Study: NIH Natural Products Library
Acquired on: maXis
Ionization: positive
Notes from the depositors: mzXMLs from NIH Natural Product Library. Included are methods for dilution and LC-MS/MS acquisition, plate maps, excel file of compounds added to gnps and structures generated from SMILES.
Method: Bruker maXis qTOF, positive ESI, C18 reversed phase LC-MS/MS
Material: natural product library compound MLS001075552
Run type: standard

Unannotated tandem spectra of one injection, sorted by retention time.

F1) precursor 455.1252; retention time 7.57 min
119.1450 88, 132.8256 96, 172.1098 100, 174.1446 98, 179.0668 88, 184.8822 21, 231.1204 10, 246.0786 69, 252.8878 10, 295.0272 96, 341.1509 60, 371.1674 62, 415.3074 40, 427.3138 75, 452.4324 33, 453.2075 83

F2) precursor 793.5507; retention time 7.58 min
243.9445 91, 276.1701 84, 344.8000 86, 346.7986 66, 367.1787 68, 372.8372 75, 388.8665 66, 398.2677 82, 434.1999 91, 436.2095 70, 457.2289 68, 490.8113 70, 526.6656 75, 540.3234 98, 541.5177 75, 565.5620 75, 692.3127 68, 735.2625 100, 747.2706 86, 755.9526 98, 766.9306 91, 778.9269 75

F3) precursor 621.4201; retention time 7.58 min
138.0299 27, 156.9864 26, 168.9389 27, 184.8849 24, 193.0487 23, 197.9829 31, 203.0475 23, 205.0746 29, 221.0831 29, 226.9606 26, 237.1657 24, 274.8949 24, 309.3292 22, 329.8354 26, 340.3475 39, 564.2091 26, 573.8708 33, 618.4304 26, 618.6234 25, 619.3563 24, 619.4852 27, 621.4233 100

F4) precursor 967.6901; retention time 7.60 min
123.9613 13, 158.9711 15, 200.8602 12, 216.9210 11, 226.9469 11, 243.9536 11, 252.8711 12, 301.1987 11, 336.8556 18, 404.9161 12, 431.0904 17, 525.0949 10, 624.2193 11, 629.9960 12, 638.1249 13, 657.7307 10, 679.3127 10, 806.5858 15, 922.4615 12, 940.6062 11, 965.6326 13, 967.6803 100

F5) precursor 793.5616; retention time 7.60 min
172.1200 32, 184.8884 35, 189.0458 38, 194.1562 32, 202.9026 32, 291.8833 27, 295.9027 36, 309.1329 30, 320.8601 35, 352.8960 64, 364.8936 32, 385.2284 32, 385.7716 38, 387.1292 27, 400.7576 35, 435.2036 28, 437.1865 31, 507.7902 25, 525.8066 24, 534.1227 29, 643.3796 35, 793.5732 100

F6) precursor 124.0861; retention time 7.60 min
106.0663 100, 107.0678 37, 122.0936 67

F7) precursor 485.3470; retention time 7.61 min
123.1008 44, 125.0940 37, 129.0517 14, 129.9887 84, 135.0043 59, 229.0430 44, 233.2005 51, 239.1096 33, 262.1077 5, 327.1656 47, 347.2988 27, 385.2323 26, 394.4395 28, 482.7878 19, 483.3346 24, 485.3538 100

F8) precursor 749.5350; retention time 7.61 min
107.9686 10, 120.9899 10, 135.0020 10, 187.1459 11, 197.1183 10, 290.2805 9, 302.2221 10, 342.7736 11, 384.3187 10, 385.2049 10, 434.2782 10, 463.7759 11, 537.3382 10, 693.3416 12, 694.3348 9, 694.3738 9, 698.4789 9, 702.8517 9, 709.3740 20, 710.3757 19, 742.6794 9, 749.5371 100

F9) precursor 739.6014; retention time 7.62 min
129.9871 5, 145.1147 5, 175.0279 6, 184.8765 5, 192.9627 7, 207.8742 6, 226.9484 10, 238.0796 8, 251.0823 6, 265.9626 7, 267.0739 6, 274.7757 7, 321.1560 6, 346.7832 6, 381.2970 100, 382.3011 30, 383.3066 7, 385.2387 6, 397.2787 7, 438.9192 6, 520.8026 6, 737.4927 19

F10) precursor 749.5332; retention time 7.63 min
184.8819 23, 265.1031 31, 274.1854 23, 276.1598 29, 335.0569 23, 381.2889 25, 385.2261 41, 387.2035 23, 387.2544 23, 391.2440 22, 423.2784 25, 470.9744 23, 490.2683 22, 545.2982 24, 579.3948 26, 595.5212 22, 694.3293 41, 695.3372 25, 709.3738 40, 710.3895 33, 711.3714 39, 749.5413 100

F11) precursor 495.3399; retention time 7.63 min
120.9855 68, 122.9042 57, 128.1443 92, 135.0019 100, 158.9624 70, 186.9417 62, 201.2304 77, 241.0246 81, 248.1337 62, 262.1108 57, 271.3093 72, 275.8027 62, 286.0571 91, 313.2054 68, 329.2243 57, 341.3011 79, 344.8290 70, 377.2345 89, 433.2873 58, 445.2928 70, 493.4420 55, 495.3400 100

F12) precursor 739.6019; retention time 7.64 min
142.9411 19, 158.9600 18, 159.0026 17, 175.0332 15, 222.1732 14, 226.1784 16, 226.9471 16, 239.0449 19, 241.0061 16, 279.1247 17, 280.6931 15, 293.8759 22, 299.0505 14, 339.0435 19, 341.3085 15, 349.2115 16, 379.0382 14, 381.2946 100, 382.2972 57, 385.2390 51, 736.4169 17, 737.4965 62

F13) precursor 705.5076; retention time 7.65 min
144.9326 18, 221.1598 16, 226.9460 41, 242.1383 15, 303.8574 12, 305.9739 14, 330.8913 18, 351.2453 13, 361.2225 13, 362.9381 16, 415.2217 12, 417.8376 14, 511.5960 15, 580.2816 16, 619.5090 16, 644.2986 15, 659.9171 16, 661.4518 18, 662.4657 16, 701.9653 16, 703.4601 16, 705.5116 100

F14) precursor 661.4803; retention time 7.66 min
160.9259 7, 184.8951 6, 189.0486 6, 252.8812 6, 253.8760 6, 258.0634 7, 263.1205 9, 306.8521 6, 310.6922 7, 327.0792 7, 338.3441 6, 338.8678 6, 367.4034 7, 421.2378 6, 470.1371 7, 575.3588 6, 599.5354 8, 600.4324 8, 612.5046 6, 626.3446 8, 628.9125 6, 661.4847 100

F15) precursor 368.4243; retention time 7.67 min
142.9317 9, 172.0809 11, 175.9773 11, 184.8882 10, 185.8929 10, 186.7758 11, 186.9772 7, 191.2414 9, 198.2068 8, 222.8948 11, 236.1826 6, 247.8612 3, 257.9738 9, 300.7845 9, 308.0141 8, 350.1757 10, 364.6846 18, 365.9476 8, 368.4238 100

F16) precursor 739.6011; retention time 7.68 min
142.9793 32, 158.9626 42, 182.1346 34, 184.8902 35, 200.1450 44, 202.1803 40, 309.0735 48, 381.2973 100, 382.3004 93, 383.1608 38, 385.2357 75, 388.8347 34, 429.3566 32, 446.9283 34, 455.3876 34, 467.3141 32, 472.7776 34, 500.1721 34, 541.3320 34, 562.4560 36, 674.5643 39, 737.4902 48

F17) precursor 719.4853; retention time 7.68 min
128.9545 20, 129.9895 17, 162.9725 16, 226.9524 19, 241.1391 18, 293.2076 17, 310.8430 20, 360.3221 16, 360.8936 21, 361.3324 16, 362.9269 18, 364.8975 20, 371.0213 17, 380.8191 16, 441.2368 16, 457.3264 16, 483.3698 20, 650.4365 16, 661.4879 16, 715.5993 20, 716.5580 18, 719.4912 100

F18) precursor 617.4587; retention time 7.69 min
184.8875 10, 185.8916 9, 226.9604 11, 242.8451 10, 310.3064 10, 319.1619 9, 327.0973 9, 346.8021 12, 381.2348 9, 402.6966 12, 411.2246 9, 413.1237 15, 463.1163 9, 468.9210 9, 479.2653 12, 552.1428 8, 594.0946 10, 597.3056 10, 615.1436 11, 615.5914 9, 615.6366 9, 617.4575 100

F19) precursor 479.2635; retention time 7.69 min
104.8664 71, 189.0048 100, 223.0618 60, 262.2206 69, 265.0775 89, 290.0365 58, 331.4058 71, 365.1903 96, 373.1560 78, 426.8405 69, 476.4155 31, 477.2761 78, 477.3370 89

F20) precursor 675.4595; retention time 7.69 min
107.0483 13, 120.9878 10, 184.8876 21, 198.8772 11, 200.9512 10, 213.0108 11, 226.9465 18, 268.8465 10, 338.8569 12, 344.1348 12, 356.0476 13, 400.7976 10, 427.3423 10, 494.7564 13, 496.7906 10, 571.9838 11, 602.4142 14, 633.3778 14, 642.4211 12, 646.6959 12, 672.4415 13, 675.4687 100

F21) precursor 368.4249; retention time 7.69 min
107.9666 2, 155.0348 14, 156.1346 8, 203.9957 12, 209.1533 7, 230.1499 15, 283.2634 11, 292.3631 3, 300.2704 19, 321.2098 12, 340.9999 9, 366.2180 13, 366.2866 3, 368.4248 100

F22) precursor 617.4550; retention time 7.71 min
107.9687 12, 132.9861 13, 135.0067 15, 231.1142 17, 240.9569 15, 264.8929 12, 266.9734 12, 294.1253 12, 304.2464 12, 310.3205 15, 341.2426 14, 347.7703 12, 355.2745 12, 380.2019 13, 397.2077 14, 450.4827 14, 533.1484 15, 584.4801 12, 615.1263 21, 615.4379 12, 615.5771 35, 617.4586 100

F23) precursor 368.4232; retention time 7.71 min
121.0623 20, 147.8562 18, 177.0642 16, 184.8875 20, 222.7761 13, 250.2296 15, 259.0460 12, 278.2046 14, 281.9218 16, 282.2762 8, 300.9572 11, 324.3208 14, 366.1153 9, 366.3134 12, 368.4252 100

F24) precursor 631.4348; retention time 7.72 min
158.9626 13, 159.1609 16, 178.9017 15, 213.1096 16, 223.0941 14, 251.0836 13, 265.9629 13, 311.2960 13, 318.8954 12, 383.3169 13, 385.2052 12, 393.6970 11, 405.8501 12, 429.2743 12, 457.3479 13, 520.3945 13, 549.3265 15, 586.4208 13, 607.0004 13, 627.1770 12, 628.9078 13, 631.4324 100

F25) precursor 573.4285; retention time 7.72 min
118.8887 8, 124.9406 9, 151.0755 7, 175.0545 7, 184.8875 7, 207.8457 9, 211.0777 9, 283.2668 9, 312.3856 10, 314.9023 9, 350.2392 9, 371.1647 8, 381.2816 8, 401.2441 9, 404.2358 7, 442.1698 11, 443.2964 10, 509.3346 8, 539.3567 9, 543.4042 9, 553.3362 9, 573.4290 100

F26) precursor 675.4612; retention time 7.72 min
123.1185 18, 173.9292 15, 181.9548 16, 184.8879 31, 197.9772 16, 201.0698 16, 221.1097 18, 243.9444 17, 276.2494 17, 306.1762 14, 315.2168 19, 319.2367 18, 329.2391 14, 366.8926 18, 380.1476 18, 430.9460 16, 431.3597 18, 499.3359 17, 631.2409 17, 672.8754 16, 673.4020 15, 675.4677 100

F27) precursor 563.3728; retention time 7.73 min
107.9698 20, 129.9918 42, 180.9547 24, 181.0886 18, 184.8910 30, 226.9485 21, 227.9522 18, 247.0942 27, 265.1553 19, 280.8768 24, 281.3006 19, 282.2881 19, 396.2035 18, 474.3674 18, 491.3536 20, 502.3782 29, 503.3512 24, 514.3779 22, 560.4331 22, 560.5414 19, 561.3994 36, 563.3759 100

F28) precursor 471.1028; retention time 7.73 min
109.1342 9, 115.0786 15, 116.0511 35, 121.0645 10, 128.1377 8, 135.0021 9, 144.9016 10, 164.9196 11, 166.0283 11, 172.1170 100, 173.1151 16, 175.1678 8, 182.8903 13, 184.8866 8, 208.0668 9, 212.9529 14, 219.0517 9, 243.9694 10, 271.1228 10, 343.1462 13, 345.1808 8, 407.1745 10

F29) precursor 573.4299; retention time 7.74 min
111.1142 10, 122.8735 15, 129.9896 18, 149.0980 9, 156.9565 11, 177.0961 10, 252.8846 11, 259.8604 10, 286.7480 9, 311.2821 10, 313.2904 10, 339.2236 10, 347.8186 11, 411.8062 16, 439.1325 10, 446.4197 13, 471.4071 12, 493.5887 12, 505.3538 10, 568.7092 11, 571.3634 12, 573.4302 100

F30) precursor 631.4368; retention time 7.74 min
109.0760 24, 158.9627 39, 184.0280 26, 214.9733 28, 216.1305 21, 226.9592 32, 251.0963 23, 252.1792 21, 267.0190 26, 270.1013 24, 301.1576 24, 322.1595 30, 322.8637 24, 326.3025 23, 424.2213 21, 428.8704 23, 430.2895 21, 564.4171 26, 597.3838 23, 628.3873 22, 629.8467 21, 631.4401 100

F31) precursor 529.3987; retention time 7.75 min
118.0655 34, 120.9725 50, 157.8405 37, 158.9853 43, 161.0599 51, 184.8882 100, 267.8946 46, 283.2669 41, 293.1397 33, 342.2740 66, 370.3012 40, 375.1544 46, 424.7708 28, 430.1078 29, 445.3817 38, 459.4367 32, 471.2429 30, 473.3711 38, 526.2872 30, 526.3413 34, 526.5148 36, 526.8528 34

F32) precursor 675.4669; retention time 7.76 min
169.0476 71, 238.9006 94, 264.9221 76, 292.9727 100, 301.2198 92, 353.8318 73, 373.1870 90, 377.2119 76, 385.2835 71, 405.9586 78, 412.2022 88, 421.3403 88, 441.3082 86, 443.0409 76, 472.0988 75, 495.8642 86, 505.3091 82, 521.1532 86, 616.6844 80, 672.6175 78, 673.9490 84, 675.4650 90

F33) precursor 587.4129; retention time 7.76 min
107.9688 6, 158.9677 6, 170.1258 8, 177.1172 7, 200.0551 7, 202.0758 8, 255.2300 7, 283.2703 8, 295.7045 9, 310.2365 7, 312.2907 6, 329.1834 6, 371.2939 6, 375.3274 6, 421.0992 7, 519.2590 6, 520.2702 7, 542.4212 6, 584.3648 7, 585.3967 8, 585.5731 7, 587.4153 100

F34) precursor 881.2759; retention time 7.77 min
116.0532 15, 128.1417 6, 172.1159 55, 173.1178 4, 174.1118 4, 286.0373 9, 288.0312 4, 471.1072 100, 472.1082 26, 473.1045 64, 474.1065 16, 475.0984 16, 476.0977 4

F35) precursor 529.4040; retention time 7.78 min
102.0022 13, 122.0962 12, 137.0611 15, 183.0760 12, 186.8929 12, 199.0513 12, 213.1387 12, 217.1381 12, 234.1469 13, 329.1343 13, 355.7848 16, 363.1470 11, 371.1902 19, 441.3540 11, 445.1042 14, 465.3077 11, 526.2918 11, 526.3639 13, 527.2986 13, 527.3324 17, 527.4329 14, 529.4059 100

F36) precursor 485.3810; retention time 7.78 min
133.1032 10, 133.9795 12, 135.1131 11, 137.0075 10, 142.9365 18, 184.8983 10, 203.1154 8, 203.1807 11, 236.0359 11, 256.2633 12, 259.1261 9, 284.8199 8, 296.9446 13, 302.8558 8, 307.3300 9, 350.7086 11, 395.4405 8, 451.7424 12, 483.2590 10, 483.3743 9, 483.8163 14, 485.3826 100

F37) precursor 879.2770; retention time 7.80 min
116.0540 20, 128.1432 7, 140.8547 3, 149.0444 2, 172.1157 64, 173.1182 9, 175.1149 2, 205.1456 2, 226.9462 3, 268.0249 3, 283.2398 2, 286.0367 13, 288.0313 6, 319.3253 2, 470.5469 2, 471.1056 100, 472.1077 41, 473.1046 59, 474.1024 18, 475.1081 12, 538.3906 3, 777.9596 2

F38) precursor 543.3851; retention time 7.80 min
122.0760 13, 124.9315 10, 129.9851 12, 184.8955 11, 200.8580 9, 200.9567 10, 212.1604 11, 232.7812 11, 242.8295 10, 251.7777 13, 252.8709 8, 358.2365 9, 429.7813 13, 437.2363 9, 446.9071 11, 538.3859 9, 538.9125 11, 540.3134 11, 540.3643 11, 540.8555 10, 541.3456 20, 543.3857 100

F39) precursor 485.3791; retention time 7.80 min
108.0824 17, 129.9826 21, 142.9371 20, 184.8928 24, 186.8792 12, 201.1119 19, 231.1110 21, 309.1398 11, 321.1703 12, 359.3562 10, 401.3993 20, 405.2726 5, 430.9415 10, 442.3326 20, 447.3364 17, 450.2500 18, 452.8087 7, 453.1349 14, 456.7433 12, 478.2546 14, 483.2951 15, 485.3829 100

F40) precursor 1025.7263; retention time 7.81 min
107.9645 17, 132.9814 15, 158.9641 14, 176.0379 14, 219.1339 17, 226.9497 20, 236.8804 15, 333.1362 17, 352.7987 14, 372.1798 16, 390.2762 16, 428.9152 15, 430.9076 24, 456.8837 18, 504.2442 17, 730.7190 14, 735.9200 15, 836.2064 15, 857.6721 14, 919.6526 15, 961.0241 14, 1025.7257 100

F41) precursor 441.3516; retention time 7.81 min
109.0945 15, 110.1051 21, 116.9758 10, 167.0760 12, 181.0483 14, 195.9686 13, 255.1206 14, 315.9130 10, 341.1945 12, 345.9943 8, 354.1945 15, 357.1534 12, 358.1348 10, 394.1470 14, 399.1296 13, 400.2437 10, 425.8457 16, 433.9256 9, 438.2301 16, 439.2363 10, 439.5325 10, 441.3581 100

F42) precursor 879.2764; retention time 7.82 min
116.0524 20, 128.1422 12, 129.1445 5, 158.9688 5, 172.1165 68, 172.8678 7, 218.0718 7, 226.9565 8, 268.0192 7, 286.0355 14, 288.0312 11, 300.1602 5, 362.8172 5, 407.1704 5, 471.1064 100, 472.1118 24, 473.1049 77, 474.1047 19, 475.0986 8, 537.3869 9, 539.3969 9, 645.7855 5

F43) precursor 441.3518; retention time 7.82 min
130.1598 23, 142.0574 28, 181.0431 23, 184.8875 13, 189.9967 15, 195.1005 29, 217.0502 19, 239.1344 19, 242.0023 7, 243.8450 16, 302.9008 3, 367.1748 17, 371.1749 8, 372.1687 21, 373.1638 17, 382.8494 21, 423.9179 22, 425.3123 19, 438.4987 18, 439.2507 7, 439.5079 16, 441.3547 100

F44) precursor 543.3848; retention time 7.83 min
118.0698 75, 119.0885 93, 119.9589 69, 156.1396 62, 173.1793 100, 184.8882 96, 200.9287 100, 213.1300 98, 214.1162 69, 233.0791 65, 240.1913 89, 240.9260 80, 254.8697 73, 296.8761 64, 313.0720 71, 329.2427 65, 343.2568 75, 344.7888 73, 434.2448 78, 540.4019 76, 541.3576 76, 541.3979 62

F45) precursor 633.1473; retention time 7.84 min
155.0325 14, 158.9674 24, 184.8834 16, 195.1061 14, 210.9969 14, 218.9811 15, 226.9426 15, 229.9147 18, 233.0762 14, 266.9865 16, 268.9969 17, 283.2536 16, 299.0510 18, 403.2283 16, 476.3204 15, 537.3976 16, 588.4810 23, 601.3796 21, 629.4523 15, 630.4164 16, 631.4308 35, 633.1539 100

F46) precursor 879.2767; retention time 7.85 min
97.8935 8, 116.0511 19, 128.1422 12, 172.1154 40, 173.1133 9, 176.1227 9, 218.0719 11, 268.0287 8, 284.0246 8, 320.9925 9, 341.1656 8, 436.8958 9, 448.2594 8, 471.1041 100, 472.1024 21, 473.1037 58, 474.1053 22, 475.0950 16, 476.1063 11, 537.3873 15, 541.8096 9, 630.8313 9

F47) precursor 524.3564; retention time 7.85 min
107.9605 29, 163.1302 23, 167.0428 30, 182.9146 26, 184.8931 46, 191.1178 25, 216.9213 32, 249.8737 24, 252.8783 24, 255.8112 23, 270.3254 41, 283.2648 31, 301.2198 21, 335.2032 30, 337.1629 23, 352.3956 28, 457.3141 23, 472.4103 25, 502.3160 34, 521.2987 26, 522.4399 26, 524.3588 100

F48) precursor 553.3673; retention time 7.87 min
117.9574 24, 135.9751 22, 153.0537 26, 184.8939 23, 189.0706 24, 221.1127 20, 227.1945 20, 261.2065 21, 270.2845 20, 298.3645 29, 320.9211 21, 347.1953 27, 369.2181 23, 443.7659 25, 486.0957 28, 520.5808 28, 524.9449 24, 537.9710 24, 550.6316 53, 551.2876 21, 551.4138 24, 551.6354 100

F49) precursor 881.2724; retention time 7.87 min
116.0519 12, 156.1397 10, 172.1152 36, 173.1139 18, 200.8808 10, 204.0782 11, 209.8679 11, 235.1012 12, 243.9382 12, 269.0431 11, 284.2627 11, 286.0272 19, 288.0132 11, 375.8061 16, 388.8586 11, 456.8842 12, 471.1075 100, 472.1042 29, 473.0994 40, 474.1175 19, 475.1035 15, 844.5794 11

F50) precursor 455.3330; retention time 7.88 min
121.9662 12, 140.9943 16, 175.0308 12, 178.9576 10, 184.8838 24, 196.7945 14, 222.0964 12, 226.8826 11, 254.2382 15, 263.2434 10, 301.2198 15, 315.1956 13, 321.1671 11, 330.1101 10, 354.1463 8, 372.1649 16, 377.9196 5, 389.2668 17, 415.2870 7, 455.3341 100

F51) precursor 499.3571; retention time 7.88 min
129.9873 27, 158.9615 37, 175.0308 38, 184.8867 100, 226.9126 37, 226.9545 30, 241.2042 29, 259.7545 4, 285.8253 21, 319.1372 8, 326.9931 24, 338.2052 29, 356.1567 4, 372.1649 26, 432.1866 35, 458.2423 24, 496.3296 44, 496.8263 26, 497.2745 33, 497.3248 36, 499.3567 85

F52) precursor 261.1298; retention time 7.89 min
101.0037 43, 116.0565 41, 188.1305 45, 201.0390 43, 205.0720 20, 220.9383 40, 228.0836 39, 230.0959 40, 245.1212 40, 246.1131 100

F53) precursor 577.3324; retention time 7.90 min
170.9369 37, 171.9376 33, 172.1177 36, 184.8880 36, 187.9586 48, 192.9908 45, 222.9440 33, 223.9543 33, 240.9609 100, 242.9568 71, 262.8885 32, 323.1394 39, 338.1360 45, 410.1559 85, 412.1458 32, 491.3145 33, 537.3162 33, 573.8522 32, 574.4197 46, 575.3865 41, 575.4158 67, 575.4564 51

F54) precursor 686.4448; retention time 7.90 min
133.0850 13, 158.9676 15, 173.1166 17, 215.1340 14, 231.1024 16, 239.1131 15, 266.1580 12, 269.1505 12, 297.2787 13, 303.1472 12, 311.2964 15, 315.1747 17, 343.0101 15, 380.7343 19, 385.1744 12, 413.7554 22, 441.3295 14, 538.3944 12, 610.9697 15, 627.4669 13, 684.7145 14, 686.4494 100

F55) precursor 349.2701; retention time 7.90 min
158.9678 100, 184.1605 59, 212.2130 69, 218.1132 67, 218.9989 84, 259.0335 37, 319.9807 49, 321.2423 65, 345.0405 71

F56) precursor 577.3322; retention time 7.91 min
145.0168 23, 158.9617 23, 168.9388 32, 170.9430 23, 177.1651 25, 184.8999 27, 196.9539 29, 222.9428 29, 224.9503 25, 240.9594 100, 241.9624 28, 242.9620 76, 309.1545 24, 409.1448 51, 410.1502 23, 411.1387 35, 412.1659 24, 529.4698 22, 574.3546 27, 575.2913 38, 575.3643 67, 575.4149 39

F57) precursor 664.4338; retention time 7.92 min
144.0788 8, 147.9097 7, 158.9905 9, 185.1287 8, 208.8746 7, 235.1594 11, 252.9703 7, 278.8461 6, 283.2643 23, 284.2563 7, 311.2943 25, 313.1780 9, 419.2271 9, 420.8424 7, 628.4097 7, 630.7018 11, 635.7604 9, 660.2049 9, 661.3488 6, 662.3751 7, 662.4981 10, 664.4368 100

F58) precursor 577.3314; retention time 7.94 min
168.9387 46, 178.9444 18, 184.8894 27, 186.9519 18, 188.9523 18, 205.1232 18, 220.7696 23, 222.9445 27, 224.9561 17, 226.9547 21, 238.0586 17, 240.9586 100, 242.9534 48, 269.8660 17, 361.9422 18, 409.1445 32, 410.1601 28, 411.1500 28, 469.9306 17, 495.3238 17, 574.4175 17, 575.4153 47

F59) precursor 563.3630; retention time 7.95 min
156.1796 22, 179.0697 54, 184.8823 30, 197.0783 15, 214.0901 19, 226.9556 27, 239.1007 21, 242.1140 15, 281.3008 17, 282.2797 15, 371.1675 16, 391.2448 21, 423.2301 15, 440.7400 19, 448.2722 30, 451.2396 28, 504.3792 15, 516.9641 20, 560.7540 16, 561.3944 56, 561.4062 67, 563.3684 100

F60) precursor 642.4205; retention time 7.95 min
144.0763 7, 158.0006 6, 177.1147 6, 181.0486 10, 184.8904 7, 205.1238 7, 210.1507 6, 255.2333 15, 265.1782 7, 282.7882 7, 283.2655 12, 297.2708 7, 416.1882 7, 467.2249 9, 477.3094 6, 537.3977 8, 583.5234 6, 606.3881 7, 639.4023 7, 640.4327 12, 640.9093 6, 642.4247 100

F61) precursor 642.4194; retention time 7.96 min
119.9653 9, 130.1542 8, 139.0697 8, 153.0511 7, 174.1339 8, 191.0653 7, 201.8522 10, 210.0783 7, 231.8681 9, 234.1589 7, 246.1376 6, 262.1464 9, 311.2993 9, 349.1931 8, 374.2833 7, 427.2064 8, 467.8956 7, 477.3168 12, 513.4616 10, 558.5026 8, 640.4061 10, 642.4235 100

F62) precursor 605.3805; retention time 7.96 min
102.0845 13, 132.9998 20, 133.1008 16, 183.8146 13, 184.8874 16, 284.8164 14, 333.1825 14, 339.1792 21, 341.0880 16, 369.2025 15, 387.2233 15, 400.8732 16, 410.6676 15, 444.6758 15, 471.3289 14, 537.3937 100, 538.3995 63, 539.4044 36, 569.8674 15, 584.4749 15, 603.3854 20, 603.4191 29

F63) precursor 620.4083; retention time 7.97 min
163.9777 9, 168.9404 15, 186.9492 13, 188.9481 12, 222.9473 12, 224.9467 10, 240.9599 59, 241.1143 9, 242.9569 32, 284.9427 13, 340.3593 10, 409.1429 12, 411.1413 10, 412.1473 10, 537.3891 16, 577.3447 41, 577.4135 12, 578.3345 18, 579.3254 34, 617.4626 9, 618.4431 10, 620.4086 100
